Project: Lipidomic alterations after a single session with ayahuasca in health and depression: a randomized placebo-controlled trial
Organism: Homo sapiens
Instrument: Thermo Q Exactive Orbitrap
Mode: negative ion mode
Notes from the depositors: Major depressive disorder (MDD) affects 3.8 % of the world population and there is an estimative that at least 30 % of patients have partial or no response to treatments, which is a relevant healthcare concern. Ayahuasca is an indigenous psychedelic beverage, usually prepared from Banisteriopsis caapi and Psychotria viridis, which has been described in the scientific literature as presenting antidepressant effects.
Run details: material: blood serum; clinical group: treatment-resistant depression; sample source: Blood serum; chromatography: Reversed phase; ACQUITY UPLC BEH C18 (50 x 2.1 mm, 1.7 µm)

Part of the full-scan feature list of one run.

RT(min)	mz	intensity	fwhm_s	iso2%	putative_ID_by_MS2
1.92	317.0367	1.3e6	5	-
1.92	522.9523	1.3e6	6	-
1.92	444.9847	1.2e6	5	-
1.92	418.9670	1.1e6	8	-
1.92	961.0483	1.1e6	4	-
1.92	485.0027	9.7e5	5	-
1.92	574.9933	9.2e5	4	-
1.92	280.9787	8.0e5	6	-
1.92	526.9877	7.8e5	5	-
1.92	686.9582	7.8e5	4	-
1.92	377.0579	7.3e5	5	-
1.92	463.0123	7.1e5	7	-
1.92	591.0242	6.4e5	4	-
1.92	738.9994	5.7e5	4	-
1.92	545.0155	5.7e5	5	-
1.93	373.0104	1.1e7	4	3
1.93	455.0136	7.5e6	4	3
1.93	209.0042	2.9e6	5	-
1.93	427.0184	2.0e6	4	-
1.93	390.0005	1.6e6	4	-
1.93	509.0213	1.6e6	4	-
1.93	604.9552	1.0e6	6	-
1.93	567.0061	8.9e5	5	-
1.93	472.0035	8.4e5	4	-
1.93	656.9968	7.9e5	4	-
1.93	865.0292	7.7e5	3	-
1.93	523.0008	7.7e5	5	-
1.93	127.9964	6.7e5	7	-
1.93	225.9943	6.4e5	4	-
1.93	649.0093	5.7e5	4	-
1.93	364.9785	5.6e5	4	-
1.94	403.0000	1.3e6	7	-
1.94	336.9641	1.2e6	10	-
1.94	141.0530	1.1e6	9	-
1.94	500.9698	9.0e5	6	-
1.95	116.9725	1.2e6	9	-
1.95	381.0091	8.8e5	9	-
1.95	276.9430	7.9e5	10	-
1.95	418.9128	6.5e5	10	-
1.96	140.9711	8.2e5	5	-
1.96	141.0606	7.9e5	10	-
1.98	396.9306	7.2e5	17	-
2.01	233.1546	2.1e6	7	-
2.04	146.9659	2.2e7	7	1
2.04	119.9470	1.3e6	42	-
2.05	169.9288	1.2e6	205	-
2.13	277.2173	2.4e6	7	-
2.14	167.9317	3.4e6	44	-
2.19	143.1076	1.3e6	37	-	C8H15O2-
2.19	374.8945	7.3e5	81	-
2.21	227.2016	5.6e6	7	1	C14H27O2-
2.26	327.2329	1.9e6	7	3
2.30	156.9908	8.4e6	7	6
2.49	253.2173	1.2e7	7	1
2.58	292.9460	5.7e5	140	-
2.69	303.2329	5.3e6	7	2
2.75	205.1597	2.0e6	6	-
2.97	292.8916	1.7e6	161	-
3.00	279.2330	2.6e7	7	2
3.00	167.9317	3.2e6	22	-
3.00	361.2360	1.1e6	7	-
3.00	375.2208	9.8e5	7	-
3.00	233.9242	8.3e5	171	-
3.00	370.8687	8.1e5	119	-
3.01	232.9246	5.4e6	203	-
3.02	364.8891	6.7e5	158	-
3.06	310.9021	1.9e6	158	-
3.07	119.9470	1.1e6	164	-
3.16	361.1872	8.8e6	6	5
3.16	301.1660	8.2e6	6	7
3.17	155.0017	8.3e6	376	-
3.23	167.9317	3.4e6	139	-
3.32	456.9954	8.5e5	32	-
3.35	220.9959	1.5e6	58	-
3.38	217.0139	5.5e5	58	-
3.39	254.9487	2.0e6	29	-
3.39	219.0069	7.8e5	55	-
3.39	237.9924	5.7e5	23	-
3.40	236.9922	3.8e6	24	-
3.40	374.9921	2.9e6	38	-
3.40	283.0286	2.4e6	26	14
3.40	208.9346	2.2e6	201	-
3.40	187.0099	1.1e6	23	-
3.42	201.0255	2.6e7	26	14
3.42	217.0389	6.6e5	39	-
3.42	267.2329	5.6e5	7	-
3.43	359.0147	2.4e6	18	12
3.44	218.0063	4.6e6	71	-
3.45	286.9120	2.2e6	183	-
3.45	235.9535	1.3e6	201	-
3.45	391.9082	9.8e5	116	-
3.45	238.9895	5.7e5	21	-
3.55	313.9310	2.7e6	158	-
3.55	288.9090	9.6e5	182	-
3.57	210.9317	8.3e5	187	-
3.68	305.2486	6.3e5	7	-
3.71	143.1077	1.3e6	74	-	C8H15O2-
3.81	361.2597	2.5e6	7	-	C19H37O6-
4.00	255.2330	4.7e7	9	2
4.00	337.2360	1.7e6	8	-
